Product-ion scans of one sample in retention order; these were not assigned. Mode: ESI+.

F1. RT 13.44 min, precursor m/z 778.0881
{693.990, 100.0}
{695.002, 13.2}
{561.981, 11.7}
{705.988, 6.0}
{438.889, 5.1}
{429.961, 4.8}
{733.978, 4.6}
{590.890, 4.4}
{349.166, 4.1}
{561.793, 4.0}
{458.941, 3.9}
{716.888, 3.9}
{428.877, 3.8}
{449.977, 3.6}
{506.850, 3.6}
{559.966, 3.5}
{574.138, 3.3}
{548.762, 3.2}
{553.940, 3.2}
{472.947, 3.1}

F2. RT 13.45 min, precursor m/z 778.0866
{693.992, 100.0}
{695.035, 12.7}
{450.395, 10.5}
{643.753, 8.6}
{680.899, 8.6}
{189.097, 8.1}
{443.933, 7.6}
{695.002, 6.8}
{480.003, 6.3}
{464.019, 6.2}
{416.932, 5.9}
{493.921, 5.8}
{705.931, 5.4}
{734.938, 5.3}
{733.917, 5.1}
{438.833, 4.6}
{697.004, 4.6}
{632.963, 3.6}
{521.050, 3.5}
{211.103, 3.2}

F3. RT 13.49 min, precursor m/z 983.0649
{922.010, 100.0}
{923.006, 44.5}
{651.424, 10.2}
{756.941, 7.6}
{411.346, 7.0}
{445.424, 6.7}
{865.755, 6.7}
{566.876, 6.4}
{771.231, 6.0}
{435.496, 5.9}
{822.015, 5.3}
{652.728, 5.2}
{742.719, 5.1}
{790.997, 4.9}
{289.210, 4.8}
{922.100, 4.6}
{283.066, 4.4}
{679.000, 3.9}
{722.582, 3.9}
{726.624, 3.6}
{756.630, 3.6}
{787.722, 3.4}
{795.620, 3.4}
{888.716, 3.3}
{732.625, 3.2}
{825.929, 3.2}

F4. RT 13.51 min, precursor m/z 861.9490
{861.948, 100.0}
{295.953, 27.2}
{541.812, 21.9}
{805.369, 18.3}
{693.630, 17.4}
{633.706, 17.2}
{431.012, 16.3}
{712.955, 15.3}
{720.794, 15.3}
{532.745, 15.1}
{635.769, 14.6}
{409.022, 14.2}
{721.504, 13.0}
{381.906, 11.5}
{312.171, 11.3}
{559.862, 11.0}
{673.139, 11.0}
{703.771, 10.8}
{648.674, 10.6}
{709.771, 10.6}
{673.679, 10.0}
{612.169, 9.8}
{690.901, 9.8}
{757.979, 9.8}
{645.070, 9.6}
{725.458, 9.3}
{810.023, 9.3}
{584.887, 8.5}

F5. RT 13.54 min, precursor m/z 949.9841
{922.005, 100.0}
{940.997, 43.7}
{945.998, 42.8}
{949.984, 23.2}
{617.079, 17.7}
{618.991, 17.5}
{401.451, 16.7}
{499.070, 15.7}
{489.503, 15.1}
{368.971, 14.9}
{789.980, 14.9}
{824.802, 14.3}
{946.093, 13.7}
{526.169, 13.3}
{754.809, 13.3}
{710.754, 12.9}
{784.613, 12.5}
{808.008, 12.5}
{618.300, 12.3}
{693.930, 12.3}
{796.679, 11.9}
{800.775, 11.5}
{935.555, 11.5}
{784.829, 11.1}
{760.675, 10.3}
{876.875, 10.1}
{922.999, 9.5}
{703.877, 9.3}

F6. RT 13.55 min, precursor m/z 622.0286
{622.027, 100.0}
{416.953, 16.2}
{476.015, 13.0}
{588.741, 11.7}
{448.985, 10.4}
{467.928, 8.4}
{558.066, 8.4}
{500.017, 8.1}
{290.931, 7.8}
{482.057, 7.3}
{477.970, 7.0}
{540.046, 7.0}
{470.985, 6.7}
{387.855, 6.5}
{482.852, 6.5}
{539.997, 5.9}
{235.165, 5.4}
{418.826, 5.4}
{476.927, 4.6}

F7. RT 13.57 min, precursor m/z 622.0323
{622.032, 100.0}
{540.006, 38.6}
{206.964, 13.2}
{415.973, 12.5}
{440.099, 12.5}
{544.926, 11.7}
{539.016, 10.0}
{359.247, 9.0}
{500.013, 9.0}
{514.196, 9.0}
{477.994, 8.9}
{352.960, 8.1}
{542.013, 8.0}
{495.998, 7.5}
{416.967, 7.4}
{393.961, 7.1}
{545.938, 7.0}
{606.036, 6.8}
{360.891, 6.6}
{268.920, 6.4}
{351.952, 6.1}
{476.986, 6.1}
{505.889, 6.0}
{375.017, 5.9}
{476.011, 5.2}
{435.896, 4.8}
{488.974, 3.9}

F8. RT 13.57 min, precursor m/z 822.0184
{822.027, 100.0}
{541.919, 11.0}
{645.419, 10.8}
{581.935, 9.9}
{578.999, 9.0}
{637.541, 9.0}
{397.957, 8.4}
{498.942, 7.9}
{426.306, 7.3}
{379.159, 7.0}
{481.868, 6.3}
{618.856, 6.3}
{540.716, 6.1}
{370.852, 5.1}
{586.960, 4.8}
{696.733, 4.6}
{598.789, 4.5}
{538.747, 4.4}
{586.436, 3.9}
{618.425, 3.6}

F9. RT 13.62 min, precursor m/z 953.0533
{922.010, 100.0}
{424.495, 16.6}
{902.049, 13.2}
{737.970, 12.9}
{923.005, 12.4}
{628.819, 12.3}
{498.992, 10.6}
{649.767, 10.4}
{945.017, 10.1}
{499.482, 9.8}
{772.190, 9.8}
{451.497, 9.1}
{672.839, 8.9}
{740.378, 8.9}
{669.992, 8.5}
{745.786, 8.4}
{492.748, 8.3}
{701.813, 8.3}
{448.961, 8.0}
{677.981, 8.0}
{489.497, 7.9}
{620.097, 7.6}
{676.800, 7.5}
{725.622, 7.5}
{395.819, 7.2}
{787.735, 7.2}
{700.013, 6.9}
{751.693, 6.9}

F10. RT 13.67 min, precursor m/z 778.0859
{693.987, 100.0}
{512.990, 13.8}
{689.765, 12.1}
{600.900, 10.1}
{509.323, 8.6}
{597.017, 8.6}
{358.955, 8.4}
{695.005, 8.4}
{241.091, 8.3}
{613.752, 7.9}
{607.945, 7.3}
{378.888, 7.2}
{441.988, 7.2}
{225.149, 6.9}
{707.708, 6.5}
{492.976, 6.2}
{597.199, 6.1}
{548.774, 6.0}
{568.684, 6.0}
{424.900, 5.9}
{424.378, 5.7}
{695.084, 5.2}
{733.953, 5.2}
{516.893, 5.0}
{589.758, 5.0}
{579.887, 3.7}
{694.217, 3.2}
{389.864, 3.0}

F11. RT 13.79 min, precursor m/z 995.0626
{922.011, 100.0}
{923.003, 32.3}
{340.850, 10.3}
{175.034, 9.5}
{740.818, 8.0}
{484.895, 7.8}
{203.138, 7.7}
{210.964, 7.6}
{413.263, 7.4}
{923.092, 7.4}
{923.405, 7.1}
{902.032, 6.9}
{397.868, 6.7}
{611.157, 6.7}
{634.796, 6.7}
{691.995, 6.7}
{872.032, 5.8}
{809.528, 5.7}
{577.924, 5.4}
{486.892, 5.2}
{742.140, 5.2}
{747.836, 5.0}
{702.676, 4.8}
{779.926, 4.4}
{508.834, 3.9}
{650.670, 3.9}

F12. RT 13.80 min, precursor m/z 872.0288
{829.983, 100.0}
{830.984, 22.0}
{791.033, 12.6}
{285.963, 10.7}
{589.791, 9.5}
{509.655, 9.4}
{614.127, 9.1}
{638.789, 8.9}
{844.984, 8.9}
{571.882, 8.8}
{542.937, 7.7}
{660.792, 7.6}
{803.556, 7.6}
{410.877, 7.0}
{482.744, 6.8}
{800.363, 6.8}
{509.871, 6.4}
{828.981, 6.4}
{662.759, 6.3}
{496.833, 6.2}
{558.817, 6.1}
{586.629, 6.1}
{825.998, 6.1}
{484.090, 6.0}
{532.834, 5.5}
{719.605, 5.3}
{736.956, 5.3}
{801.648, 5.3}

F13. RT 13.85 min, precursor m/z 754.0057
{711.957, 100.0}
{713.953, 38.7}
{712.957, 20.5}
{714.971, 12.0}
{581.948, 6.1}
{597.940, 5.3}
{312.949, 4.1}
{550.008, 3.9}
{534.861, 3.2}
{573.973, 3.1}
{328.969, 3.1}

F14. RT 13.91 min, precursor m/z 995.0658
{922.007, 100.0}
{923.002, 26.7}
{175.987, 9.2}
{506.547, 8.1}
{448.922, 8.1}
{646.723, 8.1}
{375.005, 7.5}
{648.776, 7.2}
{922.553, 6.8}
{234.108, 6.6}
{938.218, 6.3}
{908.924, 6.1}
{724.914, 5.7}
{830.053, 5.7}
{646.848, 5.5}
{498.503, 5.5}
{205.069, 5.4}
{833.655, 5.4}
{589.030, 5.0}
{838.557, 5.0}
{748.535, 4.8}
{756.610, 4.8}
{734.810, 4.4}
{949.953, 4.4}
{638.625, 4.3}
{538.511, 4.2}
{679.003, 4.2}
{803.863, 3.9}

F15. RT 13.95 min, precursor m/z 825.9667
{825.971, 100.0}
{822.009, 5.1}
{255.926, 2.8}
{693.931, 2.8}
{693.971, 2.5}
{783.925, 1.9}
{267.862, 1.9}
{516.716, 1.8}
{212.967, 1.8}
{422.981, 1.8}
{645.767, 1.6}
{577.739, 1.5}
{469.916, 1.5}
{823.003, 1.5}
{701.002, 1.5}
{251.139, 1.4}
{493.795, 1.4}
{514.820, 1.4}
{666.735, 1.4}
{696.003, 1.3}
{471.805, 1.3}
{650.297, 1.3}
{701.049, 1.3}
{619.516, 1.2}
{771.792, 1.2}
{267.098, 1.2}
{470.893, 1.2}
{559.160, 1.1}

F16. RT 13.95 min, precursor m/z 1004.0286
{943.990, 100.0}
{945.000, 28.9}
{544.001, 23.7}
{789.985, 22.7}
{437.377, 20.9}
{922.033, 20.8}
{943.888, 17.2}
{543.494, 16.6}
{469.468, 15.6}
{678.956, 14.6}
{845.742, 14.6}
{923.044, 14.0}
{301.937, 13.6}
{900.014, 13.6}
{996.950, 13.4}
{452.531, 12.8}
{945.988, 12.6}
{829.971, 12.5}
{504.410, 11.9}
{890.099, 10.7}
{613.837, 10.5}
{554.844, 10.3}
{770.786, 10.3}
{944.074, 10.3}
{326.240, 10.1}
{845.949, 10.1}
{401.039, 9.5}
{718.861, 9.5}

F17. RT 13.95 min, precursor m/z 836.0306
{807.998, 100.0}
{836.031, 45.4}
{809.003, 16.7}
{544.775, 9.2}
{605.327, 8.9}
{723.064, 7.9}
{553.897, 7.1}
{809.999, 6.6}
{520.963, 6.3}
{303.912, 6.0}
{515.656, 5.8}
{566.878, 5.8}
{508.721, 5.6}
{196.129, 5.3}
{450.157, 5.2}
{527.033, 5.2}
{737.996, 5.1}
{481.362, 4.6}
{492.034, 4.5}
{745.219, 4.2}
{627.874, 4.1}
{660.457, 4.0}
{578.734, 3.5}
{746.460, 3.4}
{496.911, 3.2}

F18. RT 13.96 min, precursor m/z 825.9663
{825.964, 100.0}
{822.010, 6.0}
{581.937, 4.5}
{573.904, 2.3}
{526.743, 2.3}
{824.014, 2.1}
{477.956, 2.0}
{335.903, 2.0}
{693.927, 1.9}
{611.258, 1.8}
{701.097, 1.7}
{672.788, 1.7}
{240.990, 1.6}
{561.928, 1.6}
{583.063, 1.6}
{822.065, 1.6}
{465.968, 1.6}
{513.853, 1.5}
{623.755, 1.5}
{696.938, 1.5}
{508.844, 1.4}
{730.810, 1.4}
{686.646, 1.4}
{564.517, 1.4}
{733.771, 1.4}
{710.769, 1.3}
{693.969, 1.3}
{449.915, 1.3}

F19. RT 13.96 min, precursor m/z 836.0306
{808.000, 100.0}
{836.041, 75.0}
{712.910, 9.5}
{570.753, 9.1}
{808.994, 9.1}
{622.845, 8.3}
{820.043, 8.2}
{716.686, 7.8}
{684.763, 7.5}
{613.762, 7.0}
{700.821, 6.8}
{659.679, 6.7}
{239.094, 6.3}
{442.998, 6.0}
{617.114, 5.9}
{492.978, 5.7}
{607.994, 5.6}
{719.996, 5.5}
{695.976, 5.4}
{642.726, 5.3}
{311.887, 5.1}
{624.746, 4.8}
{728.155, 4.8}
{608.778, 4.1}
{597.636, 3.4}
{280.087, 3.2}

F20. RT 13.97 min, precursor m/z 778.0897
{693.995, 100.0}
{694.994, 14.6}
{735.946, 10.4}
{376.877, 8.3}
{634.879, 7.4}
{522.108, 6.6}
{476.935, 6.1}
{707.024, 5.8}
{640.740, 5.7}
{509.045, 5.1}
{557.051, 5.1}
{696.033, 5.0}
{612.677, 4.3}
{649.826, 4.3}
{695.988, 3.8}
{589.220, 3.4}
{476.785, 3.2}

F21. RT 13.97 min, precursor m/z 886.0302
{843.986, 100.0}
{638.413, 25.5}
{731.992, 18.9}
{497.838, 18.3}
{414.974, 15.4}
{625.885, 15.0}
{680.592, 14.4}
{659.943, 14.0}
{626.821, 13.8}
{516.844, 12.7}
{623.883, 12.5}
{711.959, 12.5}
{341.109, 11.1}
{593.715, 11.1}
{746.943, 10.9}
{562.829, 10.5}
{770.671, 10.3}
{835.418, 10.3}
{655.942, 10.1}
{386.949, 8.0}
{517.127, 7.0}
{590.813, 6.8}
{734.430, 6.2}
{842.789, 6.2}
{870.447, 5.5}
{760.813, 5.3}
{845.561, 5.3}

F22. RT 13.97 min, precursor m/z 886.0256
{843.979, 100.0}
{288.051, 12.5}
{845.022, 11.7}
{396.004, 10.7}
{702.116, 10.1}
{478.922, 10.0}
{570.850, 9.6}
{623.898, 9.6}
{648.731, 9.4}
{711.953, 8.7}
{863.434, 8.2}
{319.025, 8.1}
{844.146, 7.5}
{306.082, 7.4}
{535.960, 7.4}
{718.886, 7.4}
{516.167, 7.1}
{822.029, 7.1}
{621.793, 7.0}
{677.975, 7.0}
{518.800, 6.9}
{664.661, 6.8}
{790.655, 6.8}
{807.992, 6.4}
{693.911, 6.3}
{648.665, 6.1}
{729.856, 6.0}
{335.197, 5.9}

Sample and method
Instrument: maXis
Study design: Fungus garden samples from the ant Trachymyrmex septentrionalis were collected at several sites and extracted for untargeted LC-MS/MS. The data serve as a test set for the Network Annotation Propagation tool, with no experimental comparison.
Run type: standard
Method: C18 reversed phase, ESI, maXis Q-TOF
Project: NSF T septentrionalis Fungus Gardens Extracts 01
